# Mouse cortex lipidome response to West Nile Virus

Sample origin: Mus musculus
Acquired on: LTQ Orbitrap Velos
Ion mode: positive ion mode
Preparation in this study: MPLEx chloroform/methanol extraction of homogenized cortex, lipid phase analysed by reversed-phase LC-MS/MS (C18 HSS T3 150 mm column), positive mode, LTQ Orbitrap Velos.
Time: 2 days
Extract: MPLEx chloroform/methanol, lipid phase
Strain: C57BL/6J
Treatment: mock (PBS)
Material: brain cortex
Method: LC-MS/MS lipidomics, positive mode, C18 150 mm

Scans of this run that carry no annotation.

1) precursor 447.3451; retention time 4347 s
99.1277 9
141.1719 50
236.2785 1
289.0823 100
307.2021 20
371.4524 2
387.3837 1
404.2890 1
411.3273 1
429.5070 7
430.2973 2

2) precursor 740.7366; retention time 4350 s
297.2573 45
298.2553 53
299.2891 24
325.2852 34
326.3865 52
354.4203 26
355.3933 21
424.5186 32
425.5135 28
451.4971 25
452.4812 59
453.4795 53
466.4679 24
467.4941 29
479.4967 21
480.5157 86
481.5008 100
494.5378 20
495.5397 26
508.5679 34
509.6016 51
599.6379 27

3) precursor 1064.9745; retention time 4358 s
283.1900 9
423.5168 23
437.4214 7
485.3421 5
507.6198 5
651.6168 9
679.6248 18
707.6243 6
749.7915 10
757.1964 5
758.9485 7
791.9910 7
833.9900 10
918.0071 6
959.7017 10
1005.1456 12
1019.1173 13
1028.5139 7
1029.1924 10
1047.2035 100
1053.0767 7
1056.0878 13

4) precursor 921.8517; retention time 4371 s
422.4284 13
575.5597 14
594.5380 20
636.6619 10
637.8162 47
665.7152 41
668.4799 12
681.7069 11
732.4248 22
738.5452 13
808.4712 11
822.8171 11
831.5671 11
836.6979 38
837.7821 11
839.1021 15
849.9099 12
861.5591 17
873.6794 17
904.1951 74
904.9818 100
912.9949 17

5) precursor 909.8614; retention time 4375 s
507.5569 7
580.5889 19
582.6414 24
607.7065 6
608.6167 36
625.5499 8
627.9131 23
636.7791 14
649.6718 12
672.8137 6
683.5085 10
741.7371 10
764.6346 9
805.8149 8
821.4873 7
825.8578 6
826.8837 11
840.1554 8
851.9347 10
891.9636 100
893.0056 62
894.0137 15

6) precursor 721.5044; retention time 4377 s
161.0966 43
353.0724 48
390.3520 39
453.2683 90
464.4941 31
496.5062 62
528.2108 52
533.7311 27
579.4324 65
595.2790 50
613.4595 42
624.3652 48
644.6115 54
661.7977 57
677.3727 100
688.9675 41
695.8887 63
702.9470 52
703.8901 23
704.6106 43
718.2726 21

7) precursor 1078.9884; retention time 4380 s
465.5377 13
535.6751 13
637.6608 14
661.7126 12
665.7041 31
697.3566 13
751.6626 16
808.8774 14
875.9595 27
943.9854 21
958.1302 12
962.9510 13
966.8248 13
969.9443 12
987.2831 23
1005.1439 24
1019.5465 21
1022.4310 25
1023.3004 18
1029.1458 13
1040.1792 29
1061.2056 100

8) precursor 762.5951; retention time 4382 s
184.0059 100
185.0240 6
186.0376 3
378.4150 2
478.3797 1
577.6669 4
621.5843 2
663.6071 1
702.7358 1
719.6469 1
744.5625 4
745.7474 5

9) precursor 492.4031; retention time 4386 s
194.9876 6
254.8663 10
270.2679 5
272.2563 6
276.2969 11
292.2662 6
298.1189 6
363.3955 8
370.3011 5
372.7897 6
378.3335 5
388.4770 6
396.2755 11
397.4564 6
415.7643 5
436.4175 7
447.4202 11
448.4056 12
458.5370 9
460.3462 14
474.3887 100
475.4992 7

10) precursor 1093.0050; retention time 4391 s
493.5350 42
623.6863 28
679.7980 38
707.5531 29
735.8447 24
763.7117 27
782.0458 33
791.8793 36
805.7930 21
822.6641 22
823.8270 27
833.8397 20
1019.0975 32
1033.1487 19
1034.3424 29
1048.7567 25
1054.5348 29
1057.0133 27
1058.0221 43
1063.2869 43
1075.1884 100
1075.9705 85

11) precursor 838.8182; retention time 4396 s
90.9347 3
124.0739 3
124.1426 3
131.1167 3
135.0082 3
142.0372 3
146.1563 2
150.1808 3
150.8321 3
184.0729 100
189.0638 3
264.2677 3
651.2335 3
725.5486 3
727.3685 3
773.5309 6

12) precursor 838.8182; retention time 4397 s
184.1396 33
184.9258 8
207.9576 10
533.5699 9
537.6808 14
551.5769 14
553.2385 9
565.8102 15
567.1499 9
652.0225 10
653.5085 100
655.9283 10
658.6582 21
676.8269 15
753.6810 17
756.6292 13
761.5853 25
778.6876 13
779.6753 31
791.5864 43
821.1494 50
821.9841 15

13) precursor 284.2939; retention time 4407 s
116.1149 6
126.1239 2
139.1264 5
164.1909 3
172.1486 6
184.0387 2
198.2213 3
200.1589 7
213.2428 10
224.1628 4
226.1232 6
237.1283 3
247.2942 8
248.2532 51
249.2659 30
266.2036 100
267.2190 38

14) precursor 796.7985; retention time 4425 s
325.2590 7
354.4211 13
355.3136 10
382.3890 13
410.3856 11
423.5045 6
424.5223 11
425.4623 10
439.4615 7
451.4963 7
452.6873 15
479.5369 7
481.5790 20
509.6040 9
523.5864 10
537.6528 9
616.6893 10
655.6874 100
753.5580 10
763.6096 8
778.2609 7
779.6855 18

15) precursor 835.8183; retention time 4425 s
184.0728 100
185.0757 12
272.1861 2
595.4185 3
765.4029 3
793.9929 2

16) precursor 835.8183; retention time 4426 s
184.0371 100
225.1718 13
309.1555 15
453.4418 14
465.4319 19
470.2819 15
478.2487 14
487.4291 32
548.5219 14
552.3805 14
593.2407 15
621.6290 21
698.7074 16
703.5828 15
721.7477 15
733.9475 15
752.3904 18
775.7631 16
776.6748 53
777.7206 13
817.7947 95
818.6023 26

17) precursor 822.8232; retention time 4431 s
259.2644 26
363.0804 24
397.8367 21
413.3589 32
511.3507 24
523.5848 29
531.5748 28
539.7689 28
547.5061 24
552.7869 54
595.6678 37
669.6617 23
682.5269 67
705.4133 27
764.3822 100
765.4478 70
781.6993 65
787.5730 24
798.0121 22
805.3549 86
806.0062 52
806.8823 45

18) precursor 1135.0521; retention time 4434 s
479.7507 9
697.7608 8
721.7674 15
723.0153 7
765.4669 9
791.7181 7
805.7988 10
824.8954 15
880.9490 8
897.1001 11
1047.3416 14
1056.0560 9
1073.3774 13
1075.8234 7
1079.0386 34
1088.2070 7
1090.0408 8
1092.1099 6
1095.3754 9
1107.6033 6
1116.1492 15
1117.2045 100

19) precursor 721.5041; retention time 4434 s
144.8750 5
149.1331 4
184.0727 100
185.0760 7
220.7888 4
289.8183 5
292.8398 4
299.2250 5
423.9928 5
547.6857 5
588.3026 5
698.2487 5

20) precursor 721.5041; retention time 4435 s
265.1094 13
470.0207 15
487.4274 13
505.2800 13
515.4416 14
522.5895 15
533.6323 22
538.3754 35
554.2142 20
574.7423 20
577.2641 17
579.5616 16
594.5408 18
595.4659 26
661.5814 47
665.9187 14
677.8665 22
688.0226 22
692.4827 16
693.8750 13
703.4379 100
704.2170 20

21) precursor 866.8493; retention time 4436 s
338.1790 12
485.3612 14
593.7612 12
620.2079 12
668.5295 18
683.5718 83
684.4353 24
686.8210 20
711.7802 14
755.6326 16
764.3926 22
782.7826 24
784.8706 27
807.0111 100
807.8921 85
812.8070 12
833.6514 29
834.3660 22
840.0555 18
848.0094 15
848.9106 90
850.1521 52

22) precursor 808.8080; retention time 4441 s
339.2981 12
353.3505 13
354.4294 14
367.3344 53
368.3513 29
395.4687 42
396.4437 33
410.4836 14
423.4193 80
424.3896 100
451.5357 75
452.4890 66
465.4545 13
466.4927 24
479.5449 62
480.4877 76
493.6514 13
494.5717 13
507.5577 29
508.5967 37
629.7574 13
791.8458 14

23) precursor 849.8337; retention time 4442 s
217.2081 24
371.4222 23
553.0872 14
566.6670 13
591.7819 30
625.6909 27
663.6938 15
674.5254 13
705.5435 19
708.3619 15
737.8633 24
751.7617 14
761.4048 14
763.7562 18
790.6484 31
791.5348 17
806.6863 16
810.7372 17
814.5453 19
821.8959 23
832.0034 100
832.9199 21

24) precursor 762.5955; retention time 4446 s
183.9600 100
185.0454 8
186.0174 2
478.4316 1
524.5278 1
577.6444 3
579.6226 1
621.4766 2
663.6036 1
702.6387 2
704.2192 1
704.8732 1
706.8153 1
719.6581 2
726.8008 2
743.9683 1
744.6522 6
745.7531 9

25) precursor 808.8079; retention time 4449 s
184.1957 65
211.0076 20
311.2751 39
339.3311 71
364.8988 21
367.4377 68
423.5107 80
427.2816 16
451.5425 67
465.7418 17
507.6085 48
510.7297 22
535.4554 68
549.7110 74
625.6168 40
628.5681 56
630.6758 20
646.7803 25
667.5670 32
721.5890 19
749.5803 100
791.7588 42

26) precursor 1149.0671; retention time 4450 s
508.7185 11
545.2524 8
563.7909 12
734.5229 9
791.7067 12
880.7700 10
904.8411 19
906.4476 8
922.8021 13
1016.0875 17
1027.7810 10
1034.0741 16
1100.1271 9
1102.1932 14
1104.4880 20
1105.1587 12
1111.3038 8
1117.4534 8
1131.2466 100
1132.2228 24
1140.6312 23
1147.2238 14

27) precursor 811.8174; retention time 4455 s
183.9918 88
185.0884 11
369.2559 6
435.1234 7
507.1968 10
531.4619 11
619.6071 10
628.7703 15
630.7970 10
631.7268 100
633.6530 6
648.6167 6
649.7562 39
751.7327 17
752.6102 99
753.6396 15
770.4762 8
776.0521 9
777.4702 6
786.7909 11
793.9199 40
794.6140 35

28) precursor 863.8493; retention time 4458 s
184.0072 60
225.1071 46
369.3641 44
381.3392 39
437.1880 40
469.3264 41
472.6651 43
541.3242 37
561.5381 35
563.4813 100
569.4344 77
571.5026 36
594.3848 35
681.4987 45
744.5958 45
763.5221 45
776.5930 95
778.6824 38
803.7863 64
831.3729 46
845.8297 59
846.6133 88

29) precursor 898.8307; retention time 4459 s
423.4694 40
451.4270 29
457.4686 29
471.4645 16
479.5734 35
485.4270 34
513.5980 36
521.3892 14
577.6631 22
599.5623 21
601.6763 34
757.5746 38
810.9005 19
813.6373 43
839.3634 17
840.3805 21
855.5977 39
863.0254 25
880.1381 53
880.9750 80
881.7034 100
884.3488 19

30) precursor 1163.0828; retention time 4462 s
479.5228 53
660.5615 75
827.7911 43
834.7816 35
899.8726 50
934.0137 27
1062.9867 26
1063.6187 38
1094.2872 48
1103.1831 100
1103.9147 34
1105.4435 34
1107.2789 51
1112.9934 34
1115.1699 63
1117.2987 36
1121.2416 37
1124.3718 65
1135.3821 59
1144.8783 86
1145.4945 49
1161.3834 27
